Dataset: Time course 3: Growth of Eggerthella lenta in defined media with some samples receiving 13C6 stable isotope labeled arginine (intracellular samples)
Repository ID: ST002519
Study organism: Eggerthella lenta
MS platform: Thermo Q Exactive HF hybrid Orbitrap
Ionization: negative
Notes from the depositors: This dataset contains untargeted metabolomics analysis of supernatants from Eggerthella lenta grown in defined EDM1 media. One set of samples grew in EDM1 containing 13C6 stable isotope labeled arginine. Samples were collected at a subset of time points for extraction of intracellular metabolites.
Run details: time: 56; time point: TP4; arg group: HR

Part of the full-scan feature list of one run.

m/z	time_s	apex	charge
149.9132	278	1.5e4	-
60.4761	278	1.3e4	-
240.9023	279	1.9e5	-
212.8849	279	1.7e5	-
235.0825	279	1.0e5	1
122.8941	279	8.0e4	-
103.9202	279	4.8e4	-
148.9390	279	3.1e4	-
244.8971	279	2.8e4	-
124.8912	279	2.7e4	-
163.9136	279	2.0e4	-
352.8529	279	2.0e4	-
190.9386	279	1.7e4	-
203.9369	279	1.5e4	-
356.8294	279	1.4e4	-
134.8947	279	1.4e4	-
192.8904	279	1.3e4	-
195.9061	280	1.4e5	-
226.9093	280	1.1e5	-
213.8835	280	9.1e4	-
292.8965	280	7.8e4	-
170.8842	280	7.7e4	-
209.9190	280	3.4e4	-
218.8763	280	3.3e4	-
213.9169	280	3.2e4	-
182.9194	280	3.1e4	-
191.9285	280	3.1e4	-
113.0079	280	2.6e4	-
363.8764	280	2.6e4	-
199.0283	280	2.2e4	-
355.8499	280	2.1e4	-
87.9254	280	2.0e4	-
334.8638	280	1.9e4	-
190.9182	280	1.6e4	-
211.9147	280	1.6e4	-
189.9074	280	1.4e4	-
186.8977	280	9.5e4	-
188.8948	280	2.9e4	-
219.9300	280	1.5e4	-
85.9997	281	1.3e5	-
185.0126	281	2.6e4	-
338.8593	282	4.9e4	-
214.8924	282	1.8e4	-
90.9871	283	4.6e4	-
222.9136	284	2.2e4	-
113.0088	284	1.8e4	-
130.0510	285	1.1e5	-
192.9329	285	2.6e4	-
61.9867	285	2.5e4	-
146.9059	285	2.3e4	-
102.9336	285	2.0e4	-
297.8274	285	1.7e4	-
100.9051	285	1.4e4	-
61.0102	285	1.4e4	-
90.9880	286	5.4e4	-
61.9794	286	4.3e4	-
190.8810	286	3.0e4	-
112.9635	286	2.5e4	-
212.0199	286	2.3e4	-
205.9234	286	1.8e4	-
260.9164	286	1.5e4	-
187.8574	286	2.0e4	-
263.9198	286	1.9e4	-
324.8465	286	1.8e4	-
277.8769	286	1.6e4	-
184.9150	286	1.5e4	-
185.8959	287	2.2e4	-
357.8265	287	1.8e4	-
244.0659	287	1.7e4	-
404.8468	287	1.5e4	-
243.0625	288	1.9e4	-
135.0313	289	4.3e4	-
306.0582	289	4.1e4	-
307.0615	289	2.9e4	-
289.0680	289	1.4e4	-
96.0092	289	1.3e4	-
118.0510	289	1.2e5	-
191.9323	289	7.5e4	-
163.9289	289	7.1e4	-
147.9420	289	3.8e4	-
112.9647	289	2.2e4	-
190.9387	289	1.7e4	-
150.9163	289	1.4e4	-
137.9052	289	1.4e4	-
111.0201	290	1.5e5	-
145.9418	290	1.3e5	-
307.8562	290	4.6e4	-
159.8868	290	4.4e4	-
180.9191	290	4.0e4	-
147.9392	290	3.8e4	-
275.9062	290	3.7e4	-
190.9763	290	3.1e4	-
403.8319	290	2.7e4	-
206.9218	290	2.4e4	-
190.8885	290	2.2e4	-
190.9183	290	2.0e4	-
370.8395	290	1.8e4	-
196.9219	290	1.5e4	-
241.9665	290	1.4e4	-
136.8945	290	1.3e4	-
336.8590	291	1.3e5	-
329.0855	291	8.8e4	1
140.9862	291	5.8e4	-
183.8981	291	3.7e4	-
223.9124	291	2.3e4	-
148.9428	291	2.2e4	-
285.1266	291	1.8e4	-
340.8551	291	1.7e4	-
302.0665	291	1.7e4	-
212.0872	291	1.4e4	-
484.7906	291	1.4e4	-
124.9840	292	4.3e4	-
353.8491	292	3.5e4	-
214.8213	292	2.8e4	-
100.9535	292	2.1e4	-
214.9356	294	2.2e4	-
91.0193	294	5.5e4	-
390.8378	294	1.4e4	-
207.9310	295	3.6e4	-
146.9413	295	2.2e4	-
146.9689	295	1.8e4	-
214.0812	295	1.3e4	-
190.8790	296	2.8e4	-
108.9356	296	1.9e4	-
105.0173	296	1.3e4	-
112.9901	296	1.3e4	-
285.9088	298	4.5e4	-
388.8419	298	2.9e4	-
335.8622	298	2.8e4	-
101.9520	298	2.5e4	-
482.7901	298	2.1e4	-
337.8619	298	1.6e4	-
179.1247	298	4.1e4	-
146.9713	298	2.3e4	-
163.9083	298	1.7e4	-
146.9074	298	1.6e4	-
187.8162	298	1.6e4	-
186.9341	298	1.5e4	-
268.1405	298	1.4e4	-
134.8946	298	1.3e4	-
91.0003	299	2.1e4	-
301.1594	299	1.8e4	-
145.0256	299	1.3e4	-
91.0204	300	4.3e4	-
90.9887	300	3.6e4	-
113.0088	300	1.9e4	-
387.2869	300	1.4e4	-
275.8800	300	2.9e4	-
187.9106	300	1.8e4	-
100.9049	300	1.4e4	-
189.8116	301	1.6e4	-
343.8205	301	1.6e4	-
155.8971	304	2.4e4	-
212.1350	304	1.6e4	-
103.0038	305	4.4e4	-
195.8946	305	1.8e4	-
282.9145	305	1.7e4	-
216.8843	305	1.6e4	-
75.0088	306	5.8e4	-
194.1035	306	2.8e4	-
176.9492	306	2.0e4	-
255.8957	306	1.6e4	-
146.9330	306	1.4e4	-
187.9069	307	2.7e4	-
248.9340	307	2.5e4	-
212.1301	307	2.2e4	-
189.9048	307	1.6e4	-
358.8467	307	1.6e4	-
100.9052	307	1.4e4	-
183.9106	307	1.4e4	-
87.0088	309	6.0e4	-
236.1142	309	2.4e4	-
214.8250	309	1.9e4	-
471.3270	309	1.3e4	-
385.8451	310	2.4e4	-
173.1045	311	1.8e4	-
111.0200	312	1.5e5	-
124.9840	312	1.3e5	-
153.9001	312	6.3e4	-
90.9880	312	5.2e4	-
61.9793	312	4.4e4	-
146.9687	312	1.6e4	-
236.9295	313	1.4e4	-
190.8810	313	2.1e4	-
91.0087	313	1.4e4	-
157.8720	313	1.4e4	-
124.9840	314	1.5e5	-
119.0350	316	4.6e4	-
274.1122	316	2.3e4	-
207.0512	316	1.8e4	-
179.9028	316	1.4e4	-
161.0456	317	2.5e4	-
130.0510	318	1.6e5	-
124.9840	318	1.6e5	-
118.0510	318	1.4e5	-
175.9813	318	6.5e4	-
212.0182	318	2.4e4	-
63.9926	318	1.9e4	-
156.0303	318	1.7e4	-
146.9060	318	1.6e4	-
136.8946	318	1.3e4	-
115.9207	319	9.0e4	-
199.8869	319	7.9e4	-
203.1039	319	3.6e4	-
326.8303	319	3.0e4	-
189.8121	319	1.5e4	-
116.9286	319	2.1e5	-
89.0245	319	1.8e5	-
140.9861	320	5.7e4	-
146.0460	320	2.6e4	-
187.8509	320	1.4e4	-
190.9180	320	1.3e4	-
141.0306	321	3.2e4	-
170.9970	321	2.9e4	-
190.9785	321	2.0e4	-
162.9400	321	1.3e4	-
187.8158	322	2.2e4	-
186.8642	324	2.9e4	-
189.8542	324	1.6e4	-
187.9084	325	2.8e4	-
145.0255	325	1.9e4	-
189.9060	325	1.8e4	-
187.8511	325	1.4e4	-
187.8574	325	3.3e4	-
190.9248	325	2.9e4	-
146.9716	325	2.4e4	-
90.9888	326	3.5e4	-
212.0634	326	1.4e4	-
89.0245	327	1.6e5	-
91.0198	327	5.5e4	-
118.0510	328	1.4e5	-
115.9208	328	7.9e4	-
140.9861	328	5.7e4	-
384.8464	328	1.9e4	-
271.9215	328	1.4e4	-
116.0717	331	1.0e5	-
151.0262	331	7.6e4	-
146.9718	331	1.9e4	-
248.0802	331	6.2e4	2
497.1680	331	2.9e4	-
124.9840	332	1.6e5	-
112.9892	332	2.0e4	-
212.1321	333	2.4e4	-
241.0725	334	2.0e4	-
190.8794	335	1.8e4	-
187.8532	335	1.3e4	-
192.9109	337	2.5e4	-
185.9495	337	1.6e4	-
146.0282	337	4.1e4	-
187.9105	337	2.1e4	-
212.1343	337	1.8e4	-
100.9051	337	1.4e4	-
190.9790	338	1.5e4	-
146.9686	339	2.0e4	-
101.9809	340	2.9e4	-
112.9639	340	1.8e4	-
146.9328	340	1.7e4	-
61.9794	340	4.4e4	-
167.8891	341	1.7e4	-
91.0079	342	1.8e4	-
91.0005	343	2.4e4	-
283.1873	343	2.3e4	-
214.9389	343	1.6e4	-
113.0088	343	1.5e4	-
91.0194	344	5.7e4	1
113.0077	344	2.0e4	-
189.9051	344	1.9e4	-
364.8728	344	1.7e4	-
116.9286	345	2.1e5	-
102.0197	345	1.2e5	-
90.9870	345	3.7e4	-
264.9475	345	2.8e4	-
236.9009	345	2.2e4	-
193.0701	345	1.7e4	-
242.0157	345	1.7e4	-
91.0002	346	2.1e4	-
187.8511	346	1.5e4	-
123.9020	347	3.6e4	-
91.0055	349	4.5e4	-
200.0235	349	1.6e4	-
100.9047	349	1.3e4	-
146.9985	349	1.4e4	-
115.0401	350	2.4e4	-
146.9715	350	2.1e4	-
190.9760	350	2.0e4	-
160.8796	350	1.5e4	-
116.9286	352	2.0e5	-
94.9809	352	1.6e5	-
197.9633	352	5.1e4	-
91.0065	352	2.4e4	-
179.9585	352	2.3e4	-
212.0176	352	2.2e4	-
212.0211	353	1.6e4	-
102.9489	353	1.4e5	-
91.0203	353	4.7e4	-
187.9104	353	2.9e4	-
233.1045	353	2.2e4	-
212.1340	353	1.9e4	-
146.9687	353	1.5e4	-
134.8944	353	1.3e4	-
96.9697	355	5.9e4	-
90.9870	355	4.5e4	-
118.0510	355	1.5e5	-
189.9072	355	2.0e4	-
190.9782	355	1.7e4	-
84.0092	356	4.0e4	-
140.9862	358	7.1e4	-
146.9414	358	1.4e4	-
162.8784	359	1.7e4	-
116.9286	359	2.0e5	-
89.0245	359	1.4e5	-
119.0170	359	2.0e4	-
116.0718	360	1.1e5	-
187.8153	360	3.6e4	-
187.8511	360	1.9e4	-
162.8021	360	1.8e4	-
146.9729	360	1.4e4	-
165.0751	360	1.3e4	-
146.9063	360	1.3e4	-
387.8429	361	1.8e4	-
250.8845	361	1.3e4	-
130.0510	362	1.3e5	-
91.0004	362	1.9e4	-
214.8210	362	1.4e4	-
212.0869	362	1.3e4	-
88.0405	362	2.9e4	-
116.9968	362	1.4e4	-
116.9286	365	1.9e5	-
233.1045	365	1.6e4	-
240.8710	365	1.3e4	-
61.9971	367	4.8e4	-
113.0075	367	2.0e4	-
187.8709	367	1.9e4	-
190.9762	367	1.5e4	-
165.0226	368	9.8e4	-
90.9872	368	4.8e4	-
145.8622	368	2.7e4	-
91.0070	368	2.4e4	-
187.8710	368	2.3e4	-
189.8660	368	1.8e4	-
129.9758	368	8.2e4	-
187.9075	368	4.0e4	-
146.9984	368	1.7e4	-
214.9368	368	1.5e4	-
170.9970	369	7.7e4	-
378.8105	369	2.4e4	-
258.9160	370	1.0e5	-
214.1466	370	2.0e4	-
89.0245	371	1.3e5	-
340.8360	371	5.2e4	-
267.0738	371	2.5e4	-
124.9841	372	8.3e4	-
175.9813	372	2.5e4	-
184.0325	372	2.3e4	-
185.0357	372	2.3e4	-
129.9758	374	8.2e4	-
140.9862	374	7.7e4	-
112.9637	374	2.0e4	-
101.0245	374	1.7e4	-
230.8822	374	1.6e4	-
285.2035	376	5.6e4	-
178.0510	376	1.5e4	-
240.9111	377	7.0e4	-
486.7669	377	2.2e4	-
212.0207	377	1.7e4	-
189.8121	379	2.4e4	-
116.9286	380	1.7e5	-
126.8810	380	1.3e5	-
140.9862	380	6.8e4	-
398.7948	380	2.7e4	-
121.9441	380	2.5e4	-
111.0201	380	1.6e5	-
119.9470	380	7.5e4	-
339.8386	380	4.1e4	-
112.9637	380	1.9e4	-
104.9539	380	1.8e4	-
394.8913	380	1.7e4	-
180.9732	380	1.7e4	-
214.8235	380	1.3e4	-
326.9036	381	4.2e4	-
215.8811	381	2.9e4	-
116.9959	381	1.4e4	-
376.8128	382	5.3e4	-
138.9069	382	3.2e4	-
330.8074	382	3.1e4	-
113.0086	382	1.5e4	-
162.8785	383	2.8e4	-
172.9580	383	2.0e4	-
146.9717	383	1.8e4	-
146.9999	383	1.4e4	-
187.9098	384	4.0e4	-
175.0013	385	1.5e4	-
129.9758	385	7.9e4	-
331.9329	385	3.0e4	-
385.8739	385	2.5e4	1
245.8950	385	2.4e4	-
214.8207	385	1.4e4	-
136.9098	386	9.6e4	-
408.8237	386	5.4e4	-
122.9756	386	2.5e4	-
